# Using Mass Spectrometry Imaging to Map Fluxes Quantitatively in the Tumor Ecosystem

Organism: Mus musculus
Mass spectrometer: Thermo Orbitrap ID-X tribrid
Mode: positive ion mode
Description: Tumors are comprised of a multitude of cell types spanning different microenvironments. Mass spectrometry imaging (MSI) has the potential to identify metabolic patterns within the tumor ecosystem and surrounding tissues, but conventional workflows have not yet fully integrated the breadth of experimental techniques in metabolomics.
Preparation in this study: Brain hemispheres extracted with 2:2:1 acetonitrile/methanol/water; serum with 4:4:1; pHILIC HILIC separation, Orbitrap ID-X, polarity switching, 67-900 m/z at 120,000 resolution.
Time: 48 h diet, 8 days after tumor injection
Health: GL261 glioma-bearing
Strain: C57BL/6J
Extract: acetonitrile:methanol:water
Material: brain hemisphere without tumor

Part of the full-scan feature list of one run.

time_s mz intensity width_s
643 136.062 2.8e4 210
643 123.964 1.1e4 8
643 112.051 1.1e4 16
643 110.071 9.2e3 27
643 154.086 8.9e3 12
643 83.060 8.2e3 16
643 158.154 6.8e3 19
643 95.060 6.0e3 19
643 116.071 5.9e3 29
643 97.991 4.2e3 47
643 159.113 3.5e3 146
643 198.149 3.3e3 35
643 90.021 3.2e3 53
643 107.060 3.2e3 8
643 418.870 2.8e3 12
643 126.091 2.6e3 193
643 436.847 2.3e3 62
643 139.086 2.2e3 25
645 91.029 4.4e4 119
645 80.049 1.7e4 29
645 178.975 1.4e4 19
645 132.077 1.2e4 33
645 121.086 9.9e3 19
645 91.054 8.4e3 16
645 113.107 8.0e3 16
645 131.118 7.4e3 57
645 88.076 6.8e3 31
645 86.060 6.4e3 21
645 634.794 6.2e3 152
645 80.024 2.6e3 14
645 100.039 2.2e3 29
647 115.087 9.2e3 19
647 111.092 5.4e3 49
647 128.953 2.8e3 59
647 770.809 2.8e3 23
647 149.023 2.4e3 66
647 629.837 2.2e3 12
649 114.091 8.8e3 51
649 109.076 3.9e3 66
649 110.060 3.1e3 72
651 202.180 1.9e4 74
651 177.975 1.1e4 23
651 87.044 8.5e3 21
651 188.070 6.4e3 53
651 118.086 3.4e3 62
651 152.107 2.3e3 53
653 147.113 1.0e4 10
653 103.075 5.7e3 8
653 125.071 3.8e3 25
653 116.107 3.6e3 35
653 252.144 2.5e3 16
655 114.066 4.4e4 173
655 145.134 1.3e4 41
655 113.107 8.2e3 25
655 90.055 3.7e3 18
657 137.058 1.6e4 12
657 104.037 1.1e4 57
657 130.086 1.0e4 10
657 150.055 8.7e3 29
657 115.087 8.2e3 12
657 191.091 5.8e3 64
657 116.143 5.1e3 14
657 163.133 4.5e3 90
657 213.095 4.0e3 66
657 552.857 3.9e3 18
657 106.053 2.7e3 100
659 152.071 5.1e4 16
659 81.045 5.1e4 39
659 203.086 1.3e4 214
659 177.975 1.2e4 8
659 81.044 1.1e4 37
659 87.044 8.4e3 8
659 131.118 8.3e3 31
659 86.060 7.0e3 33
659 130.050 6.5e3 45
659 152.069 6.5e3 31
659 72.081 6.1e3 18
659 494.851 5.4e3 94
659 206.154 5.1e3 88
659 132.102 5.1e3 10
659 471.885 4.7e3 86
659 128.071 4.3e3 84
659 129.102 3.2e3 102
659 80.045 2.9e3 45
659 529.903 2.6e3 16
659 75.055 2.6e3 16
659 119.049 2.5e3 25
661 91.054 2.6e4 16
661 112.051 1.2e4 21
661 123.964 1.1e4 35
661 158.154 8.8e3 45
661 89.060 7.0e3 39
661 103.956 5.7e3 78
661 123.080 5.6e3 82
661 93.045 5.3e3 35
661 84.044 5.0e3 31
661 125.107 3.8e3 63
661 86.096 3.6e3 21
661 112.087 3.3e3 39
661 96.044 3.2e3 18
661 345.058 3.1e3 12
663 130.086 2.3e4 14
663 130.109 1.2e4 10
663 521.023 3.0e3 8
663 107.060 2.8e3 103
664 147.113 5.1e4 14
664 80.049 1.5e4 88
664 105.045 1.3e4 43
664 103.075 6.5e3 25
664 132.102 5.2e3 8
664 522.986 3.4e3 10
664 395.891 2.8e3 37
664 323.077 2.7e3 10
664 193.143 2.4e3 35
666 152.071 5.2e4 21
666 154.086 3.3e4 37
666 91.054 2.9e4 23
666 178.975 1.3e4 18
666 121.086 1.1e4 21
666 84.081 9.9e3 18
666 83.060 8.8e3 27
666 499.041 7.4e3 14
666 100.076 6.8e3 45
666 139.018 5.2e3 14
666 170.118 5.1e3 103
666 125.071 5.1e3 47
666 199.987 4.0e3 107
666 236.909 3.6e3 37
666 75.100 3.4e3 10
666 124.087 2.9e3 10
666 244.190 2.2e3 47
668 212.092 5.4e4 23
668 137.058 1.4e4 22
668 190.107 1.0e4 29
668 93.040 7.6e3 25
668 184.073 7.6e3 76
668 95.060 6.7e3 21
668 111.092 5.6e3 27
668 120.065 2.8e3 25
670 130.109 2.1e4 16
670 230.125 3.3e3 25
670 158.081 2.5e3 33
672 177.975 1.0e4 16
672 97.065 2.3e3 25
674 173.081 3.6e3 119
674 97.076 3.1e3 18
674 101.071 2.9e3 74
676 190.107 1.2e4 27
676 202.228 5.7e3 22
676 236.934 5.2e3 25
676 100.112 4.8e3 12
676 116.002 4.1e3 27
676 123.040 4.1e3 63
676 74.060 3.9e3 90
676 144.066 3.8e3 119
676 92.032 2.3e3 39
678 145.134 1.3e4 23
678 93.040 7.4e3 20
678 656.776 5.0e3 103
678 84.044 4.7e3 14
678 99.055 4.5e3 39
678 149.023 2.4e3 18
678 259.975 2.3e3 86
680 176.967 3.0e4 18
680 132.077 9.2e3 16
680 132.102 6.6e3 23
680 113.107 6.1e3 16
680 152.057 3.3e3 86
680 127.050 3.0e3 47
680 280.993 3.0e3 82
682 130.159 1.5e4 14
682 112.051 1.0e4 16
682 114.091 9.0e3 18
682 123.100 6.6e3 41
682 145.985 3.8e3 20
682 75.055 2.3e3 47
684 162.009 3.9e3 64
686 175.117 3.0e4 20
686 748.827 7.6e3 218
686 103.075 7.6e3 8
686 131.118 7.0e3 14
686 158.092 6.3e3 12
686 89.060 5.9e3 12
686 156.077 5.6e3 43
686 148.060 5.2e3 107
686 214.927 5.0e3 27
686 97.991 4.8e3 22
686 102.055 4.5e3 31
686 100.112 4.3e3 22
686 213.092 2.8e3 61
686 608.802 2.5e3 74
686 365.207 2.4e3 16
688 173.478 1.3e4 37
688 176.116 4.0e3 14
688 111.055 4.0e3 22
688 105.055 3.6e3 62
688 128.082 2.8e3 117
690 178.975 1.3e4 22
690 132.077 8.4e3 12
690 105.045 8.2e3 16
